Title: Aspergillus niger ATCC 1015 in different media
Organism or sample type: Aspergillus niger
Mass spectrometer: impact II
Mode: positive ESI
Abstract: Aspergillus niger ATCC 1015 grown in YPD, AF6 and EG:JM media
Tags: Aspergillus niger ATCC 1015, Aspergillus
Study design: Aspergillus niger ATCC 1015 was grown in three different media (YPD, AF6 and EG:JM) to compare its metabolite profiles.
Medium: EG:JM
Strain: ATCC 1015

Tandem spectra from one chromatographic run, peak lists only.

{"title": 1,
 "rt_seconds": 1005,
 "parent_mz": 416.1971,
 "productMz": [271.152, 413.264, 211.139, 149.018, 150.020, 379.233, 338.191, 351.876, 357.208, 377.847],
 "abundance": [999, 592, 512, 410, 400, 370, 367, 341, 327, 312]}

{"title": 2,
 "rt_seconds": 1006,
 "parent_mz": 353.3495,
 "productMz": [329.322, 311.311, 330.325, 312.314, 241.232, 199.185, 171.152, 127.089, 213.200, 255.247],
 "abundance": [999, 909, 420, 297, 265, 215, 214, 211, 189, 187]}

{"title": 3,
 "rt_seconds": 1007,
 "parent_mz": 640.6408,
 "productMz": [640.634, 311.312, 329.322, 605.427, 312.314, 371.316, 507.318, 330.323, 606.433, 133.045],
 "abundance": [999, 766, 738, 331, 224, 221, 183, 171, 155, 139]}

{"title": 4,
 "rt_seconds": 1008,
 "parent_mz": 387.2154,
 "productMz": [149.019, 167.030, 147.060, 325.292, 129.049, 368.243, 310.161, 291.886, 301.038, 303.033],
 "abundance": [999, 675, 448, 280, 278, 273, 243, 234, 204, 202]}

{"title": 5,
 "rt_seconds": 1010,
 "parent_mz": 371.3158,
 "productMz": [227.124, 129.049, 215.973, 192.955, 165.085, 253.850, 253.996, 368.390, 226.061, 369.395],
 "abundance": [999, 761, 435, 422, 416, 407, 370, 355, 296, 280]}

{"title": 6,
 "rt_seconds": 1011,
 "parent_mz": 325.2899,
 "productMz": [279.091, 280.095, 227.880, 225.838, 215.176, 178.915, 224.850, 185.888, 195.827, 201.043],
 "abundance": [999, 475, 307, 292, 279, 267, 267, 245, 226, 223]}

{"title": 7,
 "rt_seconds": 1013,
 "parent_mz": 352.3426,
 "productMz": [211.141, 227.196, 157.136, 185.169, 268.046, 225.041, 281.134, 254.071, 157.083, 141.103],
 "abundance": [999, 703, 651, 618, 572, 545, 473, 460, 427, 414]}

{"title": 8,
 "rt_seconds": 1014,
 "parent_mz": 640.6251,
 "productMz": [640.635, 329.323, 311.311, 605.428, 507.318, 606.431, 371.318, 508.323, 133.044, 387.310],
 "abundance": [999, 227, 148, 134, 112, 104, 71, 64, 57, 51]}

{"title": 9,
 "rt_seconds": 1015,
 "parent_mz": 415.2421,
 "productMz": [149.019, 372.175, 211.141, 310.801, 224.047, 251.071, 318.843, 310.009, 282.280, 182.968],
 "abundance": [999, 913, 897, 716, 677, 661, 598, 574, 551, 543]}

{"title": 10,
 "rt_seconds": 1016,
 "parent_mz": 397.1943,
 "productMz": [329.178, 256.261, 309.150, 243.919, 252.080, 223.859, 170.000, 182.070, 155.982, 170.992],
 "abundance": [999, 836, 634, 494, 483, 477, 471, 471, 466, 466]}

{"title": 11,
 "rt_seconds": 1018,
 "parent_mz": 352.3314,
 "productMz": [329.323, 311.311, 330.326, 312.314, 309.296, 313.316, 241.231, 331.324, 227.214, 199.184],
 "abundance": [999, 911, 298, 238, 76, 75, 67, 51, 47, 39]}

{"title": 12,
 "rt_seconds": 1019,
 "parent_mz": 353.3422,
 "productMz": [329.323, 311.312, 127.088, 312.315, 171.152, 241.233, 227.216, 330.327, 309.297, 213.200],
 "abundance": [999, 861, 295, 289, 268, 257, 230, 218, 183, 182]}

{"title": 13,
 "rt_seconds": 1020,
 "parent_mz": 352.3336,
 "productMz": [329.323, 311.311, 330.326, 127.088, 312.315, 171.151, 259.243, 213.201, 227.216, 245.226],
 "abundance": [999, 897, 251, 238, 234, 209, 208, 190, 172, 170]}

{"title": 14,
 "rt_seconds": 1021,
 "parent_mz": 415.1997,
 "productMz": [271.153, 211.141, 329.170, 413.267, 371.168, 240.076, 318.840, 334.837, 338.189, 254.092],
 "abundance": [999, 675, 581, 494, 388, 331, 324, 321, 321, 317]}

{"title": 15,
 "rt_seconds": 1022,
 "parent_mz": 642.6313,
 "productMz": [639.632, 640.634, 311.311, 329.323, 642.634, 507.318, 508.319, 606.430, 605.431, 330.325],
 "abundance": [999, 758, 153, 116, 80, 71, 54, 51, 41, 38]}
